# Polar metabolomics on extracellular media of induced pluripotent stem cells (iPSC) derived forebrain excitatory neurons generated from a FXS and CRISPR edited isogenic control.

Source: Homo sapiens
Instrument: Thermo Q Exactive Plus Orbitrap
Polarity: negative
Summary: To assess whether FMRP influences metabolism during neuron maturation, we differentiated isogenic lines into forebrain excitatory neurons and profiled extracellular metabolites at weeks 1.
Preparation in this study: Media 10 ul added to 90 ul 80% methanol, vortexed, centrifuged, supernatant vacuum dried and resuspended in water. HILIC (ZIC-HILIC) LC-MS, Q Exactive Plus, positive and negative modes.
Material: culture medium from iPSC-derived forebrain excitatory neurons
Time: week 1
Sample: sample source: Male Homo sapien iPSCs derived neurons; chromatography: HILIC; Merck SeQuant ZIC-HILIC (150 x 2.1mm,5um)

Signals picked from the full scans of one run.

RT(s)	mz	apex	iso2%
140	136.050	1.1e6	-
140	122.035	9.8e5	-
140	82.040	9.3e5	-
140	123.055	8.8e5	-
140	81.044	7.8e5	-
140	99.019	6.6e5	-
140	177.077	5.4e5	-
140	86.023	4.9e5	-
140	98.023	4.5e5	-
140	116.024	3.9e5	-
140	134.071	3.5e5	-
140	185.082	3.4e5	-
140	133.040	3.3e5	-
140	117.020	3.2e5	-
140	97.039	3.2e5	-
140	76.003	3.0e5	-
141	200.129	3.2e5	-
143	129.091	1.6e6	-
143	307.134	3.5e6	4
144	867.225	6.3e5	-
146	398.087	2.4e7	2
146	82.028	1.1e6	-
146	82.040	6.6e5	-
146	797.183	5.0e5	-
146	207.012	3.2e5	-
147	120.056	1.2e6	-
147	87.044	1.1e6	-
147	105.045	1.0e6	-
148	106.040	1.3e7	-
148	285.126	8.6e5	1
150	129.055	3.1e7	1
150	115.075	1.3e6	-
150	213.963	3.4e5	-
150	486.140	6.8e5	4
153	87.044	1.1e6	-
153	80.964	4.7e5	-
154	120.056	9.5e5	-
156	116.906	1.5e7	102
156	120.900	5.2e6	11
156	160.896	4.3e6	100
156	164.890	1.5e6	-
156	224.894	3.9e5	-
157	135.044	1.6e6	-
157	222.897	3.9e5	-
160	398.087	2.8e7	-
161	797.183	1.5e6	8
163	87.044	8.5e5	-
163	400.092	6.4e5	-
163	420.069	3.7e5	-
163	498.013	4.5e5	-
164	130.040	1.1e6	-
176	468.129	2.1e6	3
176	115.039	2.0e6	-
179	106.040	1.5e7	-
179	83.024	3.4e6	-
179	109.039	2.9e6	-
179	118.040	1.4e6	-
179	120.056	1.3e6	-
179	92.024	1.3e6	-
179	130.040	1.2e6	-
179	82.028	1.2e6	-
179	136.051	1.1e6	-
179	82.040	8.9e5	-
179	81.044	7.4e5	-
179	93.008	6.8e5	-
179	117.020	3.5e5	-
179	76.003	3.1e5	-
179	94.003	3.0e5	-
180	105.045	1.0e6	-
180	101.060	4.3e5	-
181	222.099	8.7e5	-
181	194.104	6.5e5	-
186	109.039	2.6e6	-
186	120.056	1.2e6	-
186	105.045	9.6e5	-
186	135.011	8.2e5	-
186	90.008	8.0e5	-
187	101.060	4.6e5	-
189	93.033	5.6e5	-
190	82.945	3.2e6	-
192	84.942	3.5e6	-
192	135.011	1.5e6	-
192	121.028	3.8e5	-
194	130.929	2.7e6	-
194	109.039	2.5e6	-
194	130.040	1.1e6	-
194	105.045	1.1e6	-
194	117.020	3.0e5	-
197	353.049	7.8e6	4
197	84.942	7.1e6	18
199	126.935	2.8e7	68
199	106.040	1.5e7	-
199	109.039	2.6e6	-
199	130.040	1.2e6	-
199	90.008	8.3e5	-
199	121.040	7.3e5	9
199	202.073	4.3e5	-
200	132.056	3.5e6	-
200	118.040	1.3e6	-
200	166.053	9.1e5	-
202	134.046	1.1e6	-
203	82.945	1.0e7	-
204	80.964	4.9e5	-
204	188.092	4.9e5	-
206	166.053	9.8e5	-
206	136.051	9.3e5	-
207	339.113	3.0e5	-
209	116.927	2.9e5	-
212	166.053	1.1e6	-
215	87.044	4.4e6	-
220	92.024	1.1e6	-
222	87.044	5.0e6	-
225	137.035	3.7e6	-
225	93.045	1.4e6	-
230	106.040	1.1e7	-
232	168.066	2.7e6	-
232	150.055	7.5e5	-
238	174.076	1.0e6	-
239	106.040	1.0e7	-
246	106.040	1.1e7	-
251	107.035	6.6e6	-
251	83.024	2.8e6	-
251	109.039	2.7e6	-
251	121.051	1.3e6	-
251	120.056	1.2e6	-
251	92.024	1.1e6	-
251	82.028	1.0e6	-
251	136.051	9.7e5	-
251	81.044	7.4e5	-
251	82.040	7.4e5	-
251	98.023	3.7e5	-
252	94.979	8.0e5	-
252	468.129	1.4e6	-
252	398.087	4.4e5	-
255	134.046	9.2e5	-
256	94.971	1.1e6	-
259	166.053	1.2e6	-
261	220.101	1.0e6	4
262	83.024	2.3e6	-
262	87.007	1.4e6	-
262	91.029	1.3e6	-
262	94.979	7.9e5	-
264	106.040	1.0e7	-
265	92.974	5.8e6	-
265	94.971	2.1e6	2
270	114.055	9.0e5	-
274	166.053	1.2e6	-
275	218.103	2.3e6	-
281	81.044	6.0e5	-
283	164.071	1.4e6	-
283	94.979	9.1e5	-
290	164.071	2.6e7	-
291	147.044	2.4e6	-
293	106.040	1.0e7	-
293	148.051	1.1e6	-
293	82.028	8.5e5	-
293	82.040	5.9e5	-
293	111.019	5.8e5	-
293	95.024	4.2e5	-
293	214.073	3.8e5	-
293	216.089	3.3e5	-
294	164.071	8.7e7	-
294	91.029	1.4e6	-
295	169.097	5.3e5	-
295	416.098	4.1e5	-
297	121.051	1.1e6	-
297	243.062	5.2e5	-
297	206.082	3.7e5	-
297	326.125	1.8e6	2
298	164.071	9.8e7	-
298	147.044	4.3e6	-
298	180.066	9.0e5	-
298	408.142	6.0e5	3
298	170.091	4.9e5	-
298	165.068	3.7e5	-
298	170.996	3.0e5	-
299	237.124	1.1e6	1
300	351.133	1.0e6	-
300	249.049	3.9e5	-
300	282.135	3.5e5	-
301	192.066	3.1e5	-
303	204.064	2.9e5	-
307	328.045	1.2e6	-
310	89.023	1.2e7	-
313	135.030	7.9e5	-
313	292.140	3.8e5	-
314	93.033	5.6e5	-
315	89.023	3.7e7	-
315	106.040	8.4e6	-
320	90.026	1.4e6	-
320	94.979	1.3e6	-
320	89.026	3.6e5	75
323	106.040	1.2e7	-
323	132.056	3.3e6	-
323	187.041	2.9e6	3
323	109.039	2.1e6	-
323	91.029	1.5e6	-
323	118.040	1.2e6	-
323	120.056	1.0e6	-
323	130.040	9.5e5	-
323	105.045	7.9e5	-
323	186.045	7.1e5	-
324	89.023	3.5e7	-
326	146.965	1.2e6	-
327	322.069	7.8e5	5
328	130.086	1.5e7	-
328	209.949	9.5e5	-
330	128.034	6.3e5	-
334	121.051	1.2e6	-
334	130.040	1.0e6	12
334	147.067	7.9e5	-
334	196.072	4.3e5	-
336	79.955	8.4e5	-
337	93.033	5.5e5	-
338	236.974	3.6e5	-
340	109.039	2.3e6	-
340	132.056	2.0e6	-
340	122.975	1.1e6	-
340	136.051	8.2e5	-
341	130.040	1.2e6	-
341	118.040	1.0e6	-
341	259.073	7.9e5	-
341	198.078	4.7e5	-
341	117.019	3.0e5	-
341	239.095	2.1e6	-
341	237.104	1.6e6	-
343	130.080	4.7e5	-
343	434.172	3.4e5	-
344	237.091	3.1e8	4
344	475.190	2.6e7	7
344	89.023	4.1e6	-
344	94.979	1.6e6	-
344	238.089	1.5e6	-
344	235.076	8.3e5	66
344	137.103	3.4e5	-
345	164.071	2.1e6	-
345	79.955	1.6e6	-
345	130.081	6.6e5	-
347	128.034	1.6e7	5
347	130.088	2.3e6	15
347	130.090	1.6e6	-
347	109.039	1.0e6	-
347	130.093	5.3e5	-
347	237.206	4.0e5	-
347	237.053	3.9e5	-
347	130.094	3.4e5	-
347	130.099	3.0e5	-
347	237.111	4.1e5	-
348	237.057	4.9e5	-
348	237.130	4.5e5	-
350	130.086	1.5e8	-
350	131.083	5.8e5	-
350	126.935	4.8e5	-
351	93.033	6.1e5	-
351	75.007	3.4e5	-
352	130.040	6.0e5	-
354	148.043	2.7e6	-
354	120.056	7.0e5	-
355	89.023	2.8e6	-
357	76.969	5.2e5	-
358	116.049	3.1e5	-
360	203.082	1.5e7	-
361	106.040	8.9e6	-
361	497.173	3.3e6	9
361	132.056	2.4e6	-
361	109.039	2.2e6	-
361	145.051	2.1e6	-
361	131.035	1.4e6	19
361	91.029	1.2e6	-
361	148.051	1.0e6	-
361	121.051	1.0e6	-
361	120.056	9.1e5	6
361	130.040	8.6e5	12
361	411.057	4.2e5	10
361	110.035	4.1e5	-
361	149.046	3.9e5	-
361	125.034	3.1e5	-
362	118.040	1.1e6	-
362	516.224	7.5e5	4
364	89.023	2.1e6	-
364	463.164	5.2e5	5
365	322.069	8.9e5	5
365	80.964	4.6e5	-
365	146.045	4.6e5	-
368	145.051	1.6e6	-
368	278.125	9.2e5	4
368	137.035	8.1e5	-
368	130.040	7.3e5	-
368	225.064	3.3e5	-
370	158.081	4.4e5	-
370	93.045	3.9e5	-
375	106.040	5.3e6	-
377	106.980	4.6e5	-
381	106.040	6.5e6	-
384	174.076	5.0e5	-
387	122.975	8.4e5	-
388	172.957	4.6e5	-
391	151.025	6.0e5	-
393	91.029	1.2e6	-
393	130.040	7.3e5	-
393	186.113	6.8e5	-
393	105.045	6.2e5	-
394	76.969	6.5e5	-
396	116.074	5.3e5	75
398	116.070	8.8e7	-
398	117.074	5.2e6	-
398	230.103	4.7e5	-
400	76.969	6.9e5	-
401	122.975	8.6e5	-
401	128.071	8.2e5	-
403	89.023	1.4e6	-
403	136.050	5.3e5	-
403	173.064	3.8e5	-
406	172.061	5.0e6	-
406	340.104	8.8e5	-
407	306.120	1.2e6	-
408	237.124	8.9e5	-
410	89.023	1.7e6	-
410	114.050	5.0e5	-
410	152.001	2.9e5	-
411	94.979	3.0e6	-
411	169.097	4.7e5	-
411	116.060	4.1e5	-
411	115.052	3.8e5	-
411	87.044	3.1e5	-
413	132.056	2.1e6	-
413	76.969	7.7e5	-
413	112.039	5.0e5	-
413	105.018	3.9e5	-
413	204.089	3.7e5	-
414	114.055	1.1e8	-
414	106.040	9.7e6	-
414	115.058	6.5e6	-
414	145.051	2.4e6	-
414	109.039	2.3e6	-
414	83.024	2.0e6	-
414	89.023	1.4e6	-
414	122.035	9.5e5	-
414	92.024	9.1e5	-
414	82.028	8.7e5	-
414	130.040	8.2e5	-
414	136.050	8.2e5	-
414	108.019	5.3e5	-
414	95.024	4.5e5	-
414	161.046	3.3e5	-
417	180.066	1.4e7	1
417	383.123	1.5e6	4
417	265.044	5.4e5	-
417	186.086	4.8e5	-
418	202.048	5.4e5	-
418	170.996	3.5e5	-
418	198.088	3.5e5	-
420	216.098	1.6e7	1
420	301.077	6.6e5	1
420	419.155	4.8e5	3
421	94.979	2.4e6	-
427	122.975	4.0e5	-
436	76.969	5.7e5	-
437	135.029	2.6e6	-
437	166.053	8.4e5	-
450	165.836	1.5e6	-
450	80.915	7.5e5	-
450	78.918	6.5e5	-
450	94.924	5.2e5	-
450	293.176	3.3e5	1
451	135.029	1.8e6	-
451	162.838	1.2e6	-
451	160.841	1.2e6	-
451	197.807	9.2e5	-
451	195.810	6.6e5	-
451	191.055	6.3e5	-
451	199.804	4.7e5	-
453	165.040	5.3e5	-
453	167.833	5.1e5	-
454	208.934	1.8e6	-
454	165.836	1.7e6	-
454	163.839	1.5e6	-
454	210.931	7.2e5	-
454	312.909	4.1e5	39
454	330.919	3.3e5	-
456	172.957	3.0e5	-
457	292.104	8.9e6	2
457	164.839	1.8e6	-
457	378.152	5.5e5	-
458	288.909	3.8e5	-
459	166.834	7.3e5	-
459	198.954	3.4e5	-
460	130.888	4.2e6	44
460	128.891	3.8e6	-
460	162.842	1.8e6	-
460	96.968	1.8e6	-
460	92.927	1.8e6	-
460	94.924	1.3e6	-
460	98.966	7.3e5	-
460	146.866	6.0e5	-
460	144.869	5.5e5	-
462	126.935	5.3e5	-
462	168.831	3.2e5	-
462	132.867	3.0e5	-
462	134.882	3.0e5	-
